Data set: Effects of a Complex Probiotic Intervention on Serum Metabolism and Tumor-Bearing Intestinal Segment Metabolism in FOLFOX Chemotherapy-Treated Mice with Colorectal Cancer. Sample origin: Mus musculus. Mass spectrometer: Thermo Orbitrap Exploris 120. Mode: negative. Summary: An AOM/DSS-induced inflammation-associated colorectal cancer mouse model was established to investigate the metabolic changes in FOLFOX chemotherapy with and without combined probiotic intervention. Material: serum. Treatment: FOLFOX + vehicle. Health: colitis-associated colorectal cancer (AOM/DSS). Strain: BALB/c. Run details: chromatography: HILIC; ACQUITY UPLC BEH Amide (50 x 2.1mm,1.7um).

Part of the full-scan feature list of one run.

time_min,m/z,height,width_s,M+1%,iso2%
3.31,455.012,1.5e6,7,-,-
3.31,291.006,8.5e5,7,-,-
3.31,581.041,5.1e5,4,-,-
3.31,96.756,4.2e5,3,-,-
3.31,699.500,4.2e5,5,-,-
3.31,554.011,3.4e5,5,-,-
3.31,553.010,2.8e5,8,-,-
3.32,97.672,1.8e6,3,-,-
3.32,70.449,1.7e6,5,-,-
3.32,537.014,1.6e6,6,-,-
3.32,79.560,1.2e6,5,-,-
3.32,619.018,1.2e6,5,-,-
3.32,1152.383,1.2e6,3,-,-
3.32,106.783,9.9e5,4,-,-
3.32,1160.372,6.7e5,3,-,-
3.32,483.042,6.7e5,4,-,-
3.32,94.447,6.0e5,3,-,-
3.32,103.558,5.3e5,3,-,-
3.32,417.035,5.3e5,8,-,-
3.32,88.671,5.3e5,4,-,-
3.32,1180.388,5.2e5,5,-,-
3.32,715.537,5.0e5,3,-,-
3.32,115.894,5.0e5,4,-,-
3.32,401.040,3.9e5,6,-,-
3.32,80.780,3.6e5,3,-,-
3.32,93.116,3.5e5,4,-,-
3.33,1190.515,1.9e6,4,74,-
3.33,1161.491,1.8e6,5,-,-
3.33,373.009,1.3e6,7,-,-
3.33,91.222,1.2e6,4,-,-
3.33,100.334,1.0e6,4,-,-
3.33,1141.027,7.9e5,4,-,-
3.33,109.445,7.8e5,5,-,-
3.33,1179.720,7.5e5,5,-,-
3.33,494.994,6.7e5,8,-,-
3.33,118.557,6.0e5,4,-,-
3.33,499.038,5.4e5,6,-,-
3.33,306.013,5.3e5,5,-,-
3.33,89.891,5.2e5,3,-,-
3.33,85.335,5.2e5,3,-,-
3.33,715.996,5.0e5,3,-,-
3.33,137.759,4.4e5,5,-,-
3.33,76.256,4.3e5,6,-,-
3.33,155.032,4.0e5,8,-,-
3.34,781.000,1.8e6,5,-,-
3.34,1120.491,1.7e6,5,-,-
3.34,72.999,1.5e6,5,-,-
3.34,82.111,1.3e6,6,-,-
3.34,1009.468,1.2e6,6,126,-
3.34,1091.471,1.0e6,5,84,-
3.34,945.508,9.4e5,5,-,-
3.34,997.989,9.0e5,5,-,-
3.34,942.994,8.8e5,7,-,-
3.34,82.003,5.8e5,7,-,-
3.34,77.555,4.9e5,5,-,-
3.34,73.029,3.7e5,6,-,-
3.34,73.111,2.6e5,5,-,-
3.34,87.998,2.5e5,5,-,-
3.35,1131.970,1.7e6,5,-,-
3.35,575.493,1.4e6,6,-,-
3.35,673.025,1.3e6,7,28,-
3.35,1132.473,1.0e6,5,-,-
3.35,116.071,4.5e5,8,-,-
3.36,669.476,2.0e6,4,46,-
3.36,938.943,1.8e6,3,-,-
3.36,1020.946,1.8e6,5,-,-
3.36,594.987,1.6e6,3,47,-
3.36,968.466,1.4e6,3,-,-
3.36,1061.948,1.4e6,4,-,-
3.36,533.990,1.3e6,4,-,-
3.36,927.464,1.3e6,4,127,-
3.36,1114.930,1.2e6,3,-,-
3.36,886.464,1.2e6,7,68,-
3.36,1102.949,1.1e6,6,67,-
3.36,1184.953,1.1e6,5,-,-
3.36,845.462,1.0e6,5,108,-
3.36,770.973,8.3e5,6,-,-
3.36,1073.930,8.1e5,3,-,-
3.36,939.447,7.5e5,3,-,-
3.36,898.444,6.9e5,3,72,-
3.36,1033.431,5.2e5,3,-,-
3.36,1048.959,4.9e5,3,-,-
3.36,992.428,3.5e5,3,-,-
3.36,124.001,3.5e5,4,-,-
3.37,688.970,1.9e6,4,-,-
3.37,897.942,1.6e6,3,31,-
3.37,979.945,1.6e6,3,-,-
3.37,647.970,1.5e6,4,-,-
3.37,635.988,1.5e6,4,50,-
3.37,628.475,1.5e6,5,39,-
3.37,729.972,1.4e6,3,48,-
3.37,815.940,1.4e6,3,50,-
3.37,950.924,1.4e6,3,-,-
3.37,856.941,1.3e6,4,56,-
3.37,1032.927,1.3e6,3,-,-
3.37,763.459,1.2e6,3,50,-
3.37,804.461,1.2e6,5,53,-
3.37,966.955,1.1e6,3,-,-
3.37,545.970,1.1e6,4,-,-
3.37,722.457,1.0e6,3,44,-
3.37,980.447,9.2e5,3,-,-
3.37,587.474,7.4e5,4,61,-
3.37,991.926,7.3e5,3,-,-
3.37,802.950,6.3e5,5,-,-
3.37,472.002,6.0e5,7,-,-
3.37,782.953,5.9e5,3,-,-
3.37,823.955,5.7e5,3,-,-
3.37,1003.906,5.3e5,2,-,-
3.37,811.976,5.2e5,3,-,-
3.37,864.957,5.1e5,3,-,-
3.37,835.937,4.4e5,3,-,-
3.37,876.939,4.3e5,3,-,-
3.38,143.991,2.0e6,6,-,-
3.38,252.045,1.8e6,2,-,-
3.38,606.968,1.2e6,3,40,-
3.38,884.952,1.0e6,4,-,-
3.38,774.938,9.2e5,3,48,-
3.38,639.954,8.8e5,5,-,-
3.38,700.952,8.4e5,3,-,-
3.38,604.017,8.2e5,5,-,-
3.38,868.922,7.9e5,5,-,-
3.38,733.938,7.9e5,3,-,-
3.38,553.986,6.9e5,5,-,-
3.38,741.952,6.3e5,3,-,-
3.38,659.949,5.7e5,5,-,-
3.38,683.488,5.6e5,2,-,-
3.38,648.470,5.5e5,4,-,-
3.38,794.934,4.5e5,3,-,-
3.38,827.920,3.3e5,4,-,-
3.38,701.453,2.2e5,3,-,-
3.38,962.906,1.8e5,3,-,-
3.39,532.981,1.7e6,7,-,-
3.39,598.953,1.2e6,5,18,-
3.39,456.044,6.8e5,3,-,-
3.39,565.967,6.0e5,5,-,-
3.39,538.046,5.9e5,3,-,-
3.39,119.016,5.1e5,3,-,-
3.39,101.024,4.5e5,8,-,-
3.39,720.948,3.7e5,4,-,-
3.39,522.015,3.6e5,3,-,-
3.39,618.949,3.4e5,5,-,-
3.39,210.035,2.8e5,3,-,-
3.39,112.051,2.0e5,6,-,-
3.39,822.976,1.7e5,2,-,-
3.41,294.067,2.0e6,3,-,-
3.41,540.076,2.0e6,3,-,-
3.41,646.039,1.7e6,3,-,-
3.41,398.052,1.6e6,2,-,-
3.41,480.055,1.4e6,3,-,-
3.41,728.042,1.3e6,3,-,-
3.41,234.046,1.3e6,3,-,-
3.41,316.049,1.2e6,3,-,-
3.41,622.078,1.2e6,3,-,-
3.41,562.058,1.1e6,2,-,-
3.41,564.037,9.6e5,2,-,-
3.41,152.043,9.5e5,3,-,-
3.41,704.081,7.6e5,3,-,-
3.41,810.045,7.5e5,3,-,-
3.41,668.021,5.5e5,2,-,-
3.41,482.034,5.0e5,3,-,-
3.41,586.019,3.2e5,2,-,-
3.41,592.486,2.6e5,2,-,-
3.41,974.886,1.7e5,3,-,-
3.42,172.957,1.7e6,2,-,-
3.42,450.978,1.4e6,7,11,-
3.42,196.993,6.0e5,2,-,-
3.42,786.919,4.3e5,6,-,-
3.42,182.031,3.3e5,3,-,-
3.42,94.980,3.0e5,2,-,-
3.42,638.945,2.8e5,6,-,-
3.42,651.934,2.3e5,7,-,-
3.42,400.031,2.2e5,3,-,-
3.42,163.024,2.1e5,3,-,-
3.42,87.008,1.9e5,3,-,-
3.42,129.019,1.8e5,3,-,-
3.42,75.008,1.6e5,3,-,-
3.42,892.883,1.5e5,4,-,-
3.42,806.916,1.0e5,2,-,-
3.42,619.451,1.0e5,3,-,-
3.42,154.036,9.6e4,2,-,-
3.43,704.917,3.1e5,7,-,-
3.43,557.951,3.0e5,5,-,-
3.43,191.019,2.6e5,3,-,-
3.43,577.947,2.5e5,4,-,-
3.43,101.980,2.3e5,5,-,-
3.43,671.931,2.0e5,3,-,-
3.43,141.058,1.5e5,4,-,-
3.43,757.898,1.5e5,4,-,-
3.43,839.902,1.4e5,3,-,-
3.43,724.915,1.3e5,5,-,-
3.43,851.881,1.2e5,3,-,-
3.43,115.003,1.2e5,3,-,-
3.43,215.092,1.2e5,4,-,-
3.43,744.910,1.1e5,5,-,-
3.43,826.913,1.1e5,6,-,-
3.43,558.453,9.6e4,3,-,-
3.43,90.027,7.9e4,3,-,-
3.44,368.975,8.7e5,7,10,-
3.44,516.950,4.6e5,7,-,-
3.44,282.251,3.2e5,30,-,-
